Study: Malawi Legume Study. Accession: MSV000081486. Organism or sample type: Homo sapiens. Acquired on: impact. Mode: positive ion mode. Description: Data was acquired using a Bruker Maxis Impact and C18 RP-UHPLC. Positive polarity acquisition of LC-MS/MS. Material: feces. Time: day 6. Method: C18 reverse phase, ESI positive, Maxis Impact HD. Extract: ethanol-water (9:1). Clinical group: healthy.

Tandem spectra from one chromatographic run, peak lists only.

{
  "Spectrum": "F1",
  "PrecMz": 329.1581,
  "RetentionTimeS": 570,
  "ions": {"90.9750": 33, "91.9788": 4, "105.0038": 7, "105.0321": 7, "123.0427": 8, "123.0914": 6, "124.0868": 4, "137.0561": 6, "142.9442": 4, "146.9114": 4, "149.0538": 8, "152.9667": 6, "155.9595": 5, "158.9649": 18, "165.1097": 5, "166.0978": 7, "191.8987": 7, "197.0844": 11, "207.1216": 18, "212.9805": 5, "213.9809": 6, "215.0475": 5, "239.1889": 6, "240.9870": 7, "255.1238": 8, "256.1231": 4, "261.1451": 5, "271.1640": 5, "281.1297": 8, "282.7401": 4, "284.1548": 6, "288.1576": 4, "315.1807": 5, "327.0748": 5, "327.1895": 7, "329.1592": 100}
}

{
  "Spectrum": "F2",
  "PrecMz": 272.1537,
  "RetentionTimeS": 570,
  "ions": {"124.0848": 4, "131.0619": 5, "134.9893": 4, "144.1411": 5, "155.1063": 4, "202.1340": 4, "224.0998": 6, "226.1584": 6, "230.1406": 46, "231.1237": 16, "231.1404": 21, "232.1217": 4, "254.2452": 4, "255.1252": 6, "256.1451": 6, "270.2643": 5, "272.1528": 100}
}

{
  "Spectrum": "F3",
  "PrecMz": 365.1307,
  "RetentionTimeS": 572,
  "ions": {"90.9766": 100, "91.9798": 11, "101.0562": 11, "111.0001": 10, "124.0452": 8, "148.0154": 11, "151.0706": 17, "158.9621": 50, "164.0834": 11, "170.0267": 9, "193.0888": 8, "195.9711": 9, "207.1050": 11, "209.1113": 15, "226.9493": 96, "228.0250": 10, "228.9246": 13, "228.9715": 10, "235.1300": 12, "252.8871": 10, "253.9324": 11, "265.0824": 12, "269.1332": 10, "270.9785": 11, "277.9050": 20, "293.9056": 13, "297.1303": 10, "304.1545": 12, "308.1378": 11, "324.0644": 10, "329.0985": 10, "330.2027": 14, "330.2851": 9, "334.2544": 15, "363.1805": 21, "363.2207": 26}
}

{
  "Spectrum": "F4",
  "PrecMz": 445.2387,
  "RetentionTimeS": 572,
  "ions": {"90.9762": 19, "123.0411": 5, "140.0350": 4, "141.0539": 5, "154.9586": 4, "155.0684": 3, "181.0802": 4, "184.8757": 4, "199.1404": 8, "208.8903": 5, "215.9194": 5, "217.1010": 4, "226.9245": 5, "226.9461": 4, "233.0270": 6, "238.9110": 4, "239.0175": 4, "242.0041": 5, "243.0952": 5, "251.1650": 5, "255.0041": 4, "258.9807": 4, "263.9588": 4, "306.9312": 5, "316.0509": 6, "317.0590": 5, "318.0901": 4, "331.9502": 13, "399.2361": 7, "426.1741": 4, "442.2235": 8, "443.1788": 8, "443.2187": 8, "443.2515": 9, "443.3317": 43, "445.2407": 100}
}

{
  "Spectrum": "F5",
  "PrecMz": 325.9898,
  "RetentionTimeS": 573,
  "ions": {"87.9768": 10, "90.9750": 91, "91.9778": 6, "101.0634": 7, "105.0036": 10, "120.9867": 10, "121.0607": 6, "123.0335": 7, "132.9914": 9, "155.0002": 9, "158.9631": 100, "181.0878": 7, "184.8870": 11, "190.0151": 6, "190.9072": 6, "190.9724": 10, "191.0162": 12, "192.0228": 6, "201.0109": 7, "213.9833": 5, "215.0166": 8, "239.1284": 8, "243.0604": 9, "251.0689": 7, "251.1196": 9, "259.0145": 16, "261.8956": 10, "283.1454": 7, "324.1567": 5}
}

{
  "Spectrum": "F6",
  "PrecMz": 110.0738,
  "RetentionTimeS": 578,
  "ions": {"97.0091": 5, "106.0149": 4, "110.0716": 100}
}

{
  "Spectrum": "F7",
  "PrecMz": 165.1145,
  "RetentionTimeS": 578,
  "ions": {"83.0593": 3, "84.0451": 4, "107.0623": 12, "122.0946": 3, "123.0914": 3, "124.0856": 100, "125.0689": 11, "125.0836": 9, "133.9534": 6, "147.0898": 7, "148.0895": 11, "149.0833": 6, "165.1119": 64}
}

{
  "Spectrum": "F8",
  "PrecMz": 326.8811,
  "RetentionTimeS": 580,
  "ions": {"87.9765": 10, "90.9756": 100, "105.0001": 8, "117.0910": 7, "155.1044": 5, "158.9634": 80, "159.9654": 12, "162.9909": 13, "164.9227": 5, "173.9892": 5, "178.0611": 7, "190.0178": 7, "191.1116": 6, "191.9000": 5, "193.0820": 7, "195.9743": 7, "197.0785": 10, "203.1295": 7, "208.9790": 7, "212.9883": 6, "213.1217": 5, "235.0978": 7, "258.9178": 6, "261.8985": 7, "267.1298": 6, "275.1292": 5, "279.0241": 6, "282.0444": 6, "284.1575": 5, "296.1462": 5, "311.3206": 5, "325.0683": 5, "325.1452": 8, "325.1660": 11, "325.2090": 8, "325.3149": 9}
}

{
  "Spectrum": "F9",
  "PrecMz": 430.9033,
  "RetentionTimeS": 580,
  "ions": {"87.9766": 4, "90.9630": 4, "90.9770": 18, "121.0972": 4, "158.9439": 8, "158.9657": 21, "177.0052": 6, "184.9805": 7, "197.9733": 7, "217.0031": 5, "221.1411": 6, "226.9503": 100, "228.9475": 5, "228.9710": 4, "235.9642": 4, "241.0364": 5, "248.9730": 4, "275.2195": 4, "289.2220": 6, "295.8989": 6, "297.0843": 9, "305.9976": 4, "307.1095": 6, "320.8630": 6, "361.1737": 5, "365.1397": 12, "381.9869": 4, "386.8868": 5, "427.3171": 6, "428.3055": 10, "429.2801": 74, "429.3383": 12, "429.3991": 5}
}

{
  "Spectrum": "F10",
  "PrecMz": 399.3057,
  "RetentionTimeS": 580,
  "ions": {"101.0668": 6, "104.0051": 5, "133.0914": 6, "137.0605": 7, "151.9784": 5, "158.9402": 5, "158.9600": 5, "181.0463": 5, "184.8783": 11, "185.0860": 6, "191.8935": 6, "197.0834": 6, "227.9434": 5, "232.0714": 5, "233.0286": 9, "260.9380": 4, "266.9128": 5, "266.9975": 5, "271.1686": 5, "285.1402": 8, "285.8125": 4, "287.9942": 4, "327.2052": 5, "329.9333": 5, "335.2195": 6, "337.1045": 8, "339.1481": 4, "352.3097": 6, "353.2352": 9, "355.4290": 5, "357.1556": 4, "361.1431": 5, "363.3007": 5, "397.2241": 6, "397.2961": 8, "399.3087": 100}
}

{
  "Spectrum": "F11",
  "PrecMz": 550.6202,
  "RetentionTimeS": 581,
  "ions": {"80.9461": 15, "90.9738": 7, "101.0729": 10, "111.0110": 4, "119.0872": 5, "158.9619": 9, "195.9633": 4, "210.2210": 4, "216.8831": 4, "216.9230": 9, "218.9187": 9, "226.8818": 5, "226.9550": 15, "239.1371": 7, "269.1794": 5, "272.9397": 4, "277.1153": 4, "282.1454": 4, "293.2353": 4, "298.9526": 4, "309.0562": 5, "325.9475": 6, "337.1167": 4, "343.1808": 5, "347.9318": 4, "356.9843": 4, "368.9475": 4, "382.0150": 4, "481.0295": 4, "487.5008": 5, "489.0637": 4, "511.0144": 4, "512.3874": 5, "547.3196": 4, "548.3752": 6, "550.6283": 100}
}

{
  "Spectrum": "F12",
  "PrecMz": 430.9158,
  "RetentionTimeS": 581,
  "ions": {"87.9767": 10, "90.9775": 11, "122.9859": 9, "148.0138": 8, "158.9631": 43, "160.9697": 8, "163.1151": 5, "165.0913": 5, "165.1090": 7, "170.0423": 5, "193.0536": 5, "207.0993": 5, "214.0930": 5, "220.1425": 8, "226.9505": 100, "229.0838": 4, "259.0017": 12, "295.8754": 8, "311.2913": 5, "316.9550": 7, "319.1812": 6, "359.1970": 7, "365.0139": 5, "371.1389": 5, "383.2792": 4, "415.2538": 6, "428.2246": 7, "428.2954": 16, "428.3393": 11, "429.1780": 5, "429.2956": 21}
}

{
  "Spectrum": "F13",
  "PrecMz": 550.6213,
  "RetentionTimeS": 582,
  "ions": {"87.0445": 7, "87.9821": 4, "95.0847": 4, "153.0578": 6, "158.9645": 7, "175.1514": 7, "193.0844": 7, "200.0682": 5, "200.1177": 5, "215.1511": 4, "216.9026": 6, "219.0097": 4, "221.1416": 4, "226.9519": 8, "246.9519": 5, "247.0302": 4, "251.9535": 5, "258.2378": 6, "299.3459": 5, "336.2198": 4, "348.9933": 8, "363.2282": 4, "379.9917": 5, "405.2032": 5, "437.8210": 5, "448.9830": 4, "465.1305": 4, "483.2664": 4, "503.1106": 4, "507.4386": 4, "510.9788": 9, "547.3248": 9, "547.4641": 6, "548.4313": 5, "548.5154": 4, "550.6293": 100}
}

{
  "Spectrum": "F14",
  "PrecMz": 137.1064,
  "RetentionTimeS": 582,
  "ions": {"109.0762": 5, "119.0398": 6, "137.1056": 100}
}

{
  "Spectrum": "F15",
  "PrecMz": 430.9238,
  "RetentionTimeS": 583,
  "ions": {"90.9764": 6, "133.0814": 5, "154.0889": 5, "158.9643": 52, "162.9967": 6, "168.0367": 5, "170.0329": 4, "187.0334": 6, "195.9681": 6, "197.0111": 5, "207.0533": 7, "211.0950": 4, "215.0509": 7, "216.9264": 5, "226.9518": 100, "231.0268": 4, "235.9632": 4, "275.9191": 5, "293.0055": 6, "293.1699": 5, "294.9417": 6, "304.9884": 5, "307.1035": 6, "311.1837": 5, "328.8975": 5, "348.0102": 6, "349.9240": 5, "360.8573": 5, "363.9355": 6, "372.9584": 4, "375.2341": 5, "382.3070": 6, "429.1896": 11, "429.2290": 8, "429.2834": 37, "429.3274": 19}
}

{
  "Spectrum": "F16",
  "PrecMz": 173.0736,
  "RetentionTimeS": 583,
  "ions": {"130.0595": 100, "131.0145": 20, "132.0853": 23}
}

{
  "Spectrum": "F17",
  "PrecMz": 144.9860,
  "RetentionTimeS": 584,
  "ions": {"85.0384": 6, "121.9654": 100, "123.9650": 8, "131.9606": 15}
}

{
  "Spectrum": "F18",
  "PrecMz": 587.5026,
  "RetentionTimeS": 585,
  "ions": {"87.0427": 7, "87.9750": 8, "90.9789": 9, "169.0329": 8, "175.0930": 8, "181.0035": 7, "181.1255": 9, "184.8908": 10, "190.0280": 12, "193.0824": 9, "194.0953": 11, "203.0556": 10, "216.9176": 11, "226.9563": 12, "258.2779": 7, "263.2740": 9, "273.1776": 7, "297.1653": 9, "318.8839": 7, "320.1874": 7, "321.9122": 7, "323.8948": 10, "352.8964": 7, "361.1875": 7, "374.7438": 8, "399.0105": 9, "416.8773": 8, "426.9059": 15, "443.1195": 7, "475.3061": 8, "494.8972": 31, "519.2082": 8, "584.2350": 7, "584.7435": 7, "585.2723": 8, "587.4938": 100}
}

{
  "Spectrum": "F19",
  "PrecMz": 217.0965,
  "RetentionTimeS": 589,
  "ions": {"80.9453": 59, "82.9413": 29, "90.9773": 100, "120.0765": 13, "121.0357": 13, "173.9906": 27, "176.1159": 17, "178.1498": 14, "189.0554": 17, "189.1182": 24}
}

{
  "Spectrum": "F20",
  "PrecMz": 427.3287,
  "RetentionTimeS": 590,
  "ions": {"80.9480": 22, "87.9600": 22, "90.9733": 53, "98.9230": 27, "109.0989": 20, "147.0784": 20, "149.0212": 20, "158.9659": 69, "177.0649": 31, "190.9081": 32, "191.0155": 30, "222.9819": 55, "226.9489": 94, "226.9745": 29, "236.9284": 23, "242.8132": 26, "252.8748": 30, "256.0650": 28, "258.9840": 25, "261.0714": 25, "270.9675": 52, "282.2104": 28, "311.1755": 24, "356.9409": 32, "357.0027": 23, "357.0704": 24, "358.9681": 24, "359.1519": 24, "367.1601": 26, "388.1097": 23, "389.2657": 22, "393.2592": 23, "425.1175": 32, "425.1663": 28, "425.2130": 100, "425.2545": 24}
}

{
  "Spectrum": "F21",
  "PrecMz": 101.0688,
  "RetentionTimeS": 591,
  "ions": {"82.0624": 2, "83.0843": 11, "101.0700": 100}
}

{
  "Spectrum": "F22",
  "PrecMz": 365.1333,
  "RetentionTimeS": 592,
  "ions": {"80.9481": 11, "81.0346": 5, "90.9766": 50, "125.1025": 5, "148.0113": 3, "158.9652": 28, "176.0782": 3, "179.0721": 5, "191.0094": 5, "209.0852": 4, "214.0084": 4, "220.0671": 4, "226.9076": 3, "226.9513": 40, "227.9317": 4, "228.1552": 4, "230.9793": 3, "231.0658": 4, "233.0276": 4, "252.8776": 3, "254.0740": 3, "256.1146": 4, "270.0735": 3, "276.1297": 3, "281.0685": 4, "295.1205": 5, "303.0053": 4, "305.0574": 5, "322.9686": 3, "363.1714": 11, "363.3069": 3, "365.1370": 100}
}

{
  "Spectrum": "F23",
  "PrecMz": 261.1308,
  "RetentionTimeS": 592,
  "ions": {"90.9747": 28, "123.0458": 5, "126.0318": 11, "127.0321": 8, "148.0048": 5, "189.0846": 4, "190.9753": 8, "215.0151": 7, "215.1036": 6, "216.0093": 6, "217.0796": 5, "261.1302": 100}
}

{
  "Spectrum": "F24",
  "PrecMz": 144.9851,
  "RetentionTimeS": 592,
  "ions": {"121.9648": 100, "123.9657": 5, "131.9618": 11, "144.9811": 23}
}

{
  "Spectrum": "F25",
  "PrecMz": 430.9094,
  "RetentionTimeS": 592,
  "ions": {"87.9788": 10, "90.9767": 32, "95.0447": 7, "131.0681": 8, "148.0228": 6, "158.9637": 43, "163.0008": 4, "165.0736": 5, "170.0177": 6, "193.0091": 6, "226.9530": 100, "227.0281": 6, "227.9552": 9, "233.0290": 9, "233.1201": 9, "249.0810": 5, "252.8801": 6, "281.9109": 6, "286.9852": 8, "296.9888": 5, "297.1066": 6, "311.2872": 7, "319.1994": 5, "328.9438": 5, "357.1617": 7, "360.1691": 6, "360.9596": 5, "365.0919": 6, "390.9545": 8, "412.3205": 6, "428.2324": 8, "428.3063": 21, "428.9889": 6, "429.2183": 10, "429.2603": 17, "429.3141": 31}
}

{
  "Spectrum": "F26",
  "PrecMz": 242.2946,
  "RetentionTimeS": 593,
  "ions": {"81.0698": 74, "85.0979": 57, "87.9788": 65, "90.9742": 59, "107.9698": 100, "108.9846": 46, "146.0780": 41, "173.9819": 52, "175.1285": 46, "178.0963": 43, "187.9797": 50, "195.9617": 50, "199.0615": 48, "213.9794": 41}
}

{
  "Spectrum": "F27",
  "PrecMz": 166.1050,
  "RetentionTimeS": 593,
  "ions": {"124.0864": 100, "125.0852": 16, "148.0865": 8}
}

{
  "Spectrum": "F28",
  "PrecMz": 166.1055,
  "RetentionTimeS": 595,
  "ions": {"107.0601": 3, "121.0760": 3, "124.0866": 100, "125.0711": 6, "125.0873": 10, "126.0962": 4, "148.0874": 3, "149.0902": 6}
}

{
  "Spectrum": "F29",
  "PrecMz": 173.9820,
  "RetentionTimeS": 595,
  "ions": {"87.9758": 50, "135.0925": 53, "157.0820": 100}
}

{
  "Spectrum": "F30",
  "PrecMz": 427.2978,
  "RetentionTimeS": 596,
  "ions": {"90.9765": 100, "134.0672": 15, "135.0019": 16, "142.0904": 20, "149.0954": 21, "153.0507": 11, "158.9610": 39, "167.1054": 14, "174.0126": 19, "179.0675": 19, "188.0673": 14, "190.0214": 20, "190.8959": 11, "191.0138": 12, "192.0687": 18, "193.0704": 14, "194.1234": 14, "224.9723": 16, "226.9552": 29, "237.1193": 15, "281.9141": 13, "283.1196": 21, "295.1600": 40, "304.1700": 18, "331.2098": 14, "341.0147": 15, "345.9230": 25, "380.0708": 14, "389.2382": 20, "424.2054": 13, "424.4789": 13, "425.0417": 16, "425.0900": 22, "425.2290": 39, "425.2921": 68, "425.3299": 12}
}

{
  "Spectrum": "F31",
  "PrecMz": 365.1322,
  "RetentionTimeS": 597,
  "ions": {"80.9453": 6, "90.9760": 62, "101.0696": 5, "108.9919": 5, "158.9647": 12, "163.0025": 6, "181.1953": 7, "195.9717": 6, "218.9218": 8, "220.0200": 5, "226.9240": 4, "226.9527": 62, "227.2825": 5, "227.9589": 4, "228.9467": 7, "230.9892": 4, "231.0612": 5, "232.0984": 5, "235.9467": 6, "253.8733": 4, "257.1443": 4, "289.2899": 5, "297.1026": 4, "298.9694": 7, "305.1691": 5, "307.1522": 4, "316.9694": 4, "320.0929": 8, "325.1638": 5, "363.1499": 7, "363.1800": 7, "363.2107": 5, "363.2464": 6, "365.1315": 100}
}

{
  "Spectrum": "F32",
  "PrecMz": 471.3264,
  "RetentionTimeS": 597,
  "ions": {"90.9775": 83, "99.0453": 52, "100.1128": 28, "123.0113": 35, "142.0914": 38, "147.0133": 62, "151.0156": 32, "169.0346": 37, "170.0318": 29, "183.0614": 32, "191.0157": 40, "197.0325": 29, "208.8977": 72, "208.9765": 54, "213.0070": 42, "215.9551": 35, "226.9414": 58, "233.0318": 74, "258.0040": 46, "259.0064": 49, "268.9986": 29, "287.1260": 35, "289.1224": 45, "291.1381": 57, "294.1330": 29, "295.8976": 75, "298.0112": 28, "309.0703": 42, "337.1012": 100, "345.2292": 29, "346.9571": 29, "382.0904": 31, "461.8513": 48, "469.2382": 52, "469.3135": 54, "469.3496": 60}
}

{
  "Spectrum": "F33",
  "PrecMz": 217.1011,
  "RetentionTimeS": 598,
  "ions": {"80.9454": 100, "82.9440": 10, "90.9758": 54, "109.0750": 12, "119.0433": 18, "136.0894": 16, "147.0526": 13, "148.0075": 18, "148.0830": 16, "158.0724": 12, "159.0923": 12, "173.9902": 10, "176.1436": 13, "185.0938": 14}
}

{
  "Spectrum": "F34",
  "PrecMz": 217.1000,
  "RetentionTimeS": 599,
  "ions": {"80.9478": 26, "87.9772": 6, "90.9767": 19, "91.0837": 4, "125.0576": 4, "148.0821": 3, "158.0752": 5, "158.9595": 3, "177.1027": 5, "217.1029": 100}
}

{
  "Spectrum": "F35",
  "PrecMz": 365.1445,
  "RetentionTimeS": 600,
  "ions": {"90.9766": 78, "138.0581": 16, "158.9638": 100, "165.0533": 24, "193.9918": 12, "195.0975": 12, "195.9637": 14, "203.1077": 15, "213.0871": 14, "213.9785": 17, "216.9452": 32, "219.0569": 20, "226.9461": 85, "229.1104": 14, "233.0329": 12, "241.0284": 12, "244.0976": 16, "252.9841": 17, "260.9489": 15, "275.9943": 14, "277.1756": 12, "295.9025": 30, "297.9714": 12, "301.1012": 18, "360.2746": 19, "361.7177": 15, "363.1748": 25, "363.2173": 12, "363.2504": 15}
}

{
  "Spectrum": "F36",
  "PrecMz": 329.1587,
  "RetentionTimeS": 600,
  "ions": {"87.9731": 11, "89.9834": 6, "90.9752": 56, "139.0761": 10, "144.9971": 5, "158.9632": 9, "163.1488": 6, "179.0629": 5, "190.9703": 14, "191.0086": 7, "193.0674": 5, "207.1257": 5, "213.9819": 14, "216.1122": 5, "219.1355": 6, "253.1353": 6, "254.0879": 10, "255.1297": 10, "259.1135": 6, "260.0950": 6, "269.0169": 9, "282.1918": 9, "301.1798": 8, "304.1695": 9, "311.0900": 8, "327.1763": 11, "329.1589": 100}
}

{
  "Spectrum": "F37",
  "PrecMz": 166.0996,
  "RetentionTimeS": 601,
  "ions": {"81.0435": 2, "82.0253": 2, "83.0594": 4, "84.0436": 3, "84.0845": 2, "85.0753": 2, "124.0866": 53, "125.0787": 14, "126.0866": 2, "148.0668": 2, "148.0878": 4, "149.0701": 2, "149.0902": 2, "166.0967": 100}
}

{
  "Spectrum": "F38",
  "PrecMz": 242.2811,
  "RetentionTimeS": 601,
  "ions": {"80.9471": 7, "107.9671": 8, "128.1253": 6, "160.1170": 5, "165.8001": 7, "175.9574": 6, "183.0873": 4, "184.8571": 4, "195.9664": 4, "198.9879": 5, "213.9834": 9, "242.2839": 100}
}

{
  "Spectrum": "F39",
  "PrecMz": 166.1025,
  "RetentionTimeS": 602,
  "ions": {"84.0437": 10, "124.0866": 100, "125.0746": 4, "125.0910": 14, "148.0854": 4}
}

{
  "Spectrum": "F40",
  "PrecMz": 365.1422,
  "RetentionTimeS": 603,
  "ions": {"87.9690": 5, "90.9742": 20, "123.0752": 6, "127.1451": 4, "158.9636": 39, "162.9946": 3, "168.9949": 4, "169.9917": 3, "177.0611": 6, "181.0768": 3, "183.0650": 3, "184.8848": 4, "189.0743": 3, "193.0816": 4, "205.1044": 3, "209.0559": 6, "219.0609": 3, "226.9506": 22, "227.9493": 3, "277.1294": 4, "284.9774": 3, "295.0804": 3, "295.1485": 3, "296.0042": 3, "299.0417": 3, "303.1822": 5, "304.0644": 3, "322.1254": 3, "324.1457": 4, "363.1466": 5, "363.2495": 3, "365.1402": 100}
}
